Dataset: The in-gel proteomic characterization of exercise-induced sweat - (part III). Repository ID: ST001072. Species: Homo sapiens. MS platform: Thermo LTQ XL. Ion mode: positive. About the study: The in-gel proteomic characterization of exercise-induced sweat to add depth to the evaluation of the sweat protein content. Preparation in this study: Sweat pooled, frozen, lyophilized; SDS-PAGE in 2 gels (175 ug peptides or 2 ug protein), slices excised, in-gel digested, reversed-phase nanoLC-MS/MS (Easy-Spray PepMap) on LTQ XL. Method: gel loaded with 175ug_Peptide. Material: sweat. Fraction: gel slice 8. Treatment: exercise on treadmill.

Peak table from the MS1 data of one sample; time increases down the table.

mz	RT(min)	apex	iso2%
904.902	32.45	3.2e3	-
791.368	32.47	4.2e3	-
805.337	32.51	3.5e3	-
419.995	32.51	2.9e3	-
370.883	32.51	2.6e3	-
657.235	32.54	2.2e3	-
413.167	32.65	3.1e3	-
1236.012	32.77	5.2e3	-
937.112	32.77	4.8e3	-
364.187	32.77	4.7e3	-
1236.512	32.77	3.7e3	-
1082.490	32.77	3.2e3	-
516.220	32.77	2.5e3	-
387.236	32.77	2.5e3	-
367.173	32.81	3.6e3	-
1360.081	32.81	3.4e3	-
1181.556	32.81	2.6e3	-
351.007	32.81	2.0e3	-
564.314	32.85	5.4e3	-
401.251	32.85	5.1e3	-
650.363	32.85	4.9e3	-
438.247	32.85	2.0e3	-
581.341	32.88	1.1e4	-
473.283	32.88	5.8e3	-
988.511	32.88	5.3e3	-
545.015	32.88	4.5e3	-
536.001	32.96	5.0e3	-
787.422	32.96	2.6e3	-
870.506	33.07	8.6e3	-
418.278	33.07	5.7e3	-
368.111	33.15	3.2e3	-
1020.004	33.31	9.1e3	-
369.152	33.31	8.4e3	-
1010.496	33.31	5.8e3	-
706.352	33.47	1.1e4	-
541.262	33.47	8.8e3	-
1019.554	33.47	7.5e3	-
905.350	33.47	6.8e3	-
1018.435	33.47	5.9e3	-
384.225	33.47	3.7e3	-
355.127	33.47	3.1e3	-
371.193	33.62	1.1e4	-
792.265	33.62	7.9e3	-
722.348	33.62	6.5e3	-
612.299	33.62	5.9e3	-
394.208	33.62	3.2e3	-
389.182	33.93	9.3e3	-
361.026	33.93	3.1e3	-
488.250	33.93	3.0e3	-
371.102	33.93	2.5e3	-
1100.512	34.24	8.6e3	-
742.423	34.24	7.6e3	-
413.178	34.24	2.5e3	-
357.177	34.61	5.6e3	-
802.468	34.61	4.3e3	-
1024.509	34.69	4.4e3	-
429.089	34.77	6.8e3	-
802.411	34.77	6.5e3	-
488.226	34.77	6.2e3	-
415.161	34.92	7.7e3	-
1126.532	34.92	6.4e3	-
852.448	35.07	1.0e4	-
413.150	35.07	1.0e4	-
832.431	35.07	6.9e3	-
440.224	35.07	5.4e3	-
400.985	35.07	5.0e3	-
1108.570	35.37	8.1e3	-
415.037	35.37	7.2e3	-
793.384	35.66	5.5e3	-
545.015	35.96	1.1e4	-
486.235	35.96	4.2e3	-
911.910	36.27	8.2e3	-
376.899	36.27	4.4e3	-
426.014	36.27	3.3e3	-
440.989	36.57	3.8e3	-
1063.506	36.72	9.6e3	-
950.423	36.72	6.8e3	-
351.007	36.72	3.5e3	-
822.382	37.21	5.8e3	-
357.177	37.36	9.8e3	-
351.020	37.51	5.1e3	-
371.229	37.51	3.9e3	-
357.067	37.66	5.6e3	-
458.984	37.66	5.1e3	-
461.022	37.66	4.9e3	-
449.029	37.66	4.7e3	-
849.407	37.82	1.1e4	-
949.490	37.82	7.6e3	-
719.352	37.82	6.0e3	-
1521.745	37.82	5.9e3	-
1126.505	37.97	7.3e3	-
358.992	37.97	4.3e3	-
422.980	38.13	5.8e3	-
361.025	38.44	3.2e3	-
591.314	38.60	7.0e3	-
802.410	38.60	6.7e3	-
354.984	38.60	4.5e3	-
370.882	38.60	3.3e3	-
626.424	38.91	1.0e4	-
754.336	38.91	8.3e3	-
